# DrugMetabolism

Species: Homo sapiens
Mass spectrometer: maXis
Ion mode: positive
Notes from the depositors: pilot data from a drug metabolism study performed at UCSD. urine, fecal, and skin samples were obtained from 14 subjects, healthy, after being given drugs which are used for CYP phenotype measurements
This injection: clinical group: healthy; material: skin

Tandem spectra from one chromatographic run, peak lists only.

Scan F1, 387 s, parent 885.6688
+++ (>20%) | 885.6576
++ (5-20%) | 217.0985,425.2117,103.0692,159.1372,175.1327,244.1624,392.2504,293.2310,409.3077,283.0968,411.3774,883.7334,133.0847,331.7316,668.7803,755.4958,639.4597,425.3079,99.0737,227.2043,311.3004,787.4525,883.6953,435.3197,785.2413,124.0817,407.2391

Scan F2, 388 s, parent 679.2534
+++ (>20%) | 365.1338,337.1047,366.1436
++ (5-20%) | 338.1066
+ (<5%) | 408.2694,367.1404,117.0876,407.2992,677.4852,551.3346,563.3693,426.2699,115.0789,137.1057,662.4667

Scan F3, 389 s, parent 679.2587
+++ (>20%) | 365.1357,337.1064,366.1400
++ (5-20%) | 338.1111,367.1584
+ (<5%) | 293.1789,175.1277,496.3359,112.1116,262.2600,553.2829,365.1910,677.5634,166.1333,395.3778,663.4619,322.2098,396.4101,273.8547,391.1026,225.1458,553.3568,638.8358,115.0726,207.0113,247.8214,361.1424,455.3055

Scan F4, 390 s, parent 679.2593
+++ (>20%) | 365.1370,337.1029,366.1401
++ (5-20%) | 338.1135
+ (<5%) | 677.3857,204.1516,175.1344,664.6558,138.1074,264.2691,322.7226,427.2571

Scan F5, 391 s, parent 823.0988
+++ (>20%) | 175.1314,117.0882,233.1721,291.2185,115.0695,87.0385,204.1506,367.2643,159.1395,173.1203,99.0764,166.1251,101.0926,195.1494
++ (5-20%) | 137.1062,173.1516,366.1495,541.3873,108.0797,383.2566,581.4296,309.2328,403.2788,716.5168,484.3534,715.5203,158.1116,158.9879

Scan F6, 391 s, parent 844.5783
+++ (>20%) | 844.5773,842.2422,841.5875,117.0887
++ (5-20%) | 841.6431,841.9124,175.1339,842.5700,316.2161,842.6214,115.0761,337.1176,816.1251,779.9997,214.1485,395.1978,808.3179,173.1138,682.6281,842.1190,842.9331,789.6512,833.5888,206.1361,688.5369,841.4565,216.0926,253.8548

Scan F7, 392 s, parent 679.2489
+++ (>20%) | 365.1359,337.1045,366.1380
++ (5-20%) | 338.1134,247.8273,525.8608
+ (<5%) | 166.1257,367.1472,677.5016,264.2694,154.0868,175.1260,409.2589,123.0775,674.0248,302.2084,137.0935,145.0993,325.2138,486.3419,551.3121,243.1093,337.1469,514.1537,360.2526,346.3251,494.3781,244.1633

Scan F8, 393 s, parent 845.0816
+++ (>20%) | 845.0859,841.6381,843.5653,842.6489,842.6146
++ (5-20%) | 117.0864,842.1115,842.2454,262.1444,411.3584,843.1183,159.1288,679.4611,505.3180,795.5464,83.0837,191.1519,175.1306,301.1934,418.7905,484.3172,552.4946,137.1024,195.1554,804.5679,683.6268,688.0248,842.9045

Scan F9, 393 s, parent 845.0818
+++ (>20%) | 845.0844,841.6335,842.6401
++ (5-20%) | 273.1872,117.0863,842.0578,682.6348,609.2846,843.1061,135.0988,175.1240,291.2106,841.8990,234.1808,258.1970,796.4929,157.1089,218.1510,160.1065,186.1222,302.2018,628.3776,841.5491,305.2143,309.2756,791.1724,176.1387,684.6517

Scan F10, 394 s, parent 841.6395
+++ (>20%) | 841.6353,117.0859,839.6505,233.1734
++ (5-20%) | 447.2887,175.1267,559.3519,365.1347,293.2020,402.9474,759.9744,196.1564,263.2111,343.2669,788.1613,262.1849,349.2649,427.2377,118.0905,661.4772,123.1158,270.2015,302.2078,401.9798,840.1358,101.0714,101.0879,273.2040

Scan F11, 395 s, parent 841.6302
+++ (>20%) | 841.6387
++ (5-20%) | 175.1324,117.0889,302.7090,236.1650,317.9135,337.1053,523.4868,291.2174,217.1843,427.7970,836.1112,81.0243,181.0833,251.2005,393.3492,378.2807,451.6682,359.2944,757.5689,89.0450,310.2837,108.0890,234.1731,493.8015,756.9692,775.3234,331.7318

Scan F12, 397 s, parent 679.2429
+++ (>20%) | 365.1357,337.1063
++ (5-20%) | 366.1388,338.1099
+ (<5%) | 175.1338,675.4993,137.1100,250.2494,176.7890,623.0110,642.6516,309.2566,408.3168,323.2581

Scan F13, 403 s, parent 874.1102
+++ (>20%) | 874.1078,175.1314,872.5892,233.1728
++ (5-20%) | 273.1862,562.4041,871.0986,291.1800,106.0347,772.0830,215.1475,224.1690,99.0741,431.9898,864.1387,87.0418,449.0892,505.3362,834.4508,176.1416,467.3037,225.0375,681.5511,159.1387,166.1282,241.1507,269.0721,381.0287

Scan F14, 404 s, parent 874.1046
+++ (>20%) | 874.1055
++ (5-20%) | 87.0428,431.2906,118.0865,831.1801,108.0794,455.1006,781.7143,175.1339,531.1267,792.0334,871.6952,233.1683,551.5089,451.9050,867.7886,267.1800,406.1235,872.5818,554.3746,85.0589,418.2880,137.1066,186.1244,233.1907,401.9005,405.0573,869.6996

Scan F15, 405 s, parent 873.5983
+++ (>20%) | 873.6013,871.1334
++ (5-20%) | 99.0775,319.6821,255.1511,175.1359,117.0894,545.3690,437.2993,285.9988,348.7838,456.8286,757.5110,871.6373,392.7777,283.0512,832.8144,856.5840,521.2848,331.2412,101.0902,176.1315,244.1577,293.6984,850.0659,299.0660,764.1971,195.0978

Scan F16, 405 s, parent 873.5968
+++ (>20%) | 873.6008
++ (5-20%) | 291.2140,365.1342,380.7886,638.9647,589.6000,159.1354,505.3664,338.1121,505.3275,677.4470,438.2830,641.4901,869.6014,537.4921,798.4500,872.0526,75.0386,678.2224,258.1399,550.0708,828.0847,167.1361,303.2130,359.7143,581.1926,714.5825,735.4791

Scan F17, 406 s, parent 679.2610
+++ (>20%) | 365.1358,337.1046
++ (5-20%) | 366.1446,677.5313,338.1063,175.1339,367.1396
+ (<5%) | 233.1746,166.1262,660.6685,338.1383,654.0350,117.0880,274.2392,297.1422,677.4315

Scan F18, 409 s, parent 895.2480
+++ (>20%) | 355.0709,371.0991,299.0613,356.0707
++ (5-20%) | 281.0537,429.0943,117.0872,359.0351,577.1376,357.0714,285.0124,224.0686,175.1324,372.0989,248.1594,373.0991,295.1050,223.0672,239.0964,876.2565,338.1197,415.0372,445.1178,346.1220,431.1028,816.2507,138.1109,313.1862

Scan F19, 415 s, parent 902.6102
+++ (>20%) | 902.6166
++ (5-20%) | 899.1163,205.0337,476.3344,899.6234,571.1010,252.8611,886.8617,552.5132,795.5475,215.1487,340.7292,395.6711,510.4475,727.3700,274.1783,304.1525,330.1929,582.4416,900.2766,159.1404,737.5033,247.0466,549.4869,507.3322,327.1817,613.7690,726.0036

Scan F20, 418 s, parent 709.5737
+++ (>20%) | 365.1352,366.1417
++ (5-20%) | 706.4871,706.1482,117.0862,367.1403,707.1559,396.1935
+ (<5%) | 175.1270,496.5606,585.0264,292.2536,99.0781,302.2079,125.0564,159.1366,215.1541,680.4911,121.0291,233.1764,707.5466,397.1808,701.1813,706.8157,642.9861,706.5956,85.0601,185.1160

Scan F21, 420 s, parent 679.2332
+++ (>20%) | 365.1358,337.1058,366.1400
++ (5-20%) | 338.1050,367.1479
+ (<5%) | 625.3882,614.0791,663.4470,115.0725,189.1668,361.2006,365.9099,306.1472,166.1360,586.5816,137.1052,195.0946

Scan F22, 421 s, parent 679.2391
+++ (>20%) | 365.1366,337.1059,366.1418
++ (5-20%) | 338.1039,367.1446
+ (<5%) | 339.1138,217.1092,322.8532,640.9330,677.5262,115.0532,264.2810,212.1072,626.9138,311.2993

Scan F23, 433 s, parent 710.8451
+++ (>20%) | 365.1407,366.1426,108.0818
++ (5-20%) | 117.0870,115.0664,87.0400,244.1650,249.1404,262.1950,453.3174,505.3316,289.1858,224.1679,195.7982,569.4075,137.1064,283.2678,367.1375,233.1728,445.2623,136.0438,612.5323,655.0750,175.1306,293.2153,447.3267,599.4288,668.7327

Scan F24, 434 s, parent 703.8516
+++ (>20%) | 365.1365,117.0843,87.0411,175.1344,366.1355,233.1777,157.1188
++ (5-20%) | 223.0650,115.0723,349.2553,391.2417,622.0221,186.1208,549.3503,549.4200,272.1640,177.1407,191.1234,251.1849,464.3973,547.4695,338.0244,363.9195,425.3134,101.0867,137.1067,255.2301,702.0433

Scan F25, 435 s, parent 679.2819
+++ (>20%) | 365.1355,337.1059,366.1377
++ (5-20%) | 338.1068,367.1494
+ (<5%) | 252.8599,677.4789,203.1480,339.1111,427.3177,365.0173,415.1497,677.3730,283.2576,378.3069,677.6197,512.0479,105.0770,311.8910,642.7792,117.0865,292.2971,191.1084,243.1124,347.1870,516.9615,251.0598,270.7910

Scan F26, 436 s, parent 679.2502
+++ (>20%) | 365.1370,337.1054
++ (5-20%) | 366.1396,338.1076,367.1361
+ (<5%) | 677.2570,337.1562,636.0148,664.6284,243.1493,305.1798

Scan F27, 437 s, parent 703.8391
+++ (>20%) | 365.1347,117.0876,175.1268,233.1730
++ (5-20%) | 366.1447,465.3393,137.1066,115.0736,540.9620,205.0746,207.0244,395.3509,561.0070,247.0893,280.2941,366.1053,679.0309,116.0539,145.0486,215.1657,291.2025,300.0615,386.1940,373.0146,659.5854,101.0904,204.9802,108.0841

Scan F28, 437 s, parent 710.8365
+++ (>20%) | 365.1369,175.1286,366.1407,166.1254
++ (5-20%) | 108.0882,447.3043,235.1675,117.0862,505.3310,337.2359,367.1422,623.4211,177.1180,215.1438,413.2519,489.1803,87.0409,137.1040,679.4680,152.0955,195.1034,195.1464,491.3201,627.9503,185.0619,545.3857,413.0190,621.4342

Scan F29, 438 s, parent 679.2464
+++ (>20%) | 365.1363,337.1030,366.1410
++ (5-20%) | 338.1083
+ (<5%) | 557.0175,615.0410,367.1386,677.5761,660.5079,411.2490,175.1316,395.9859,621.1366,637.4150,366.0518,116.0820,349.2660,675.4686,337.8001,215.0927,205.1461,663.4368

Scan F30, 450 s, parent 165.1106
+++ (>20%) | 165.1121
++ (5-20%) | 148.0843,124.0829,107.0570,137.1173
+ (<5%) | 126.0918,81.0366,121.0779,84.0776,83.0471,125.1044

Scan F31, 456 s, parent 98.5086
+++ (>20%) | 87.0001,96.0056
++ (5-20%) | 77.9948,97.0068,90.9446,93.0774,89.9591
+ (<5%) | 89.9380

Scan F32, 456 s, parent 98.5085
+++ (>20%) | 87.0001,96.0058
++ (5-20%) | 90.9435,86.0020
+ (<5%) | 87.0824
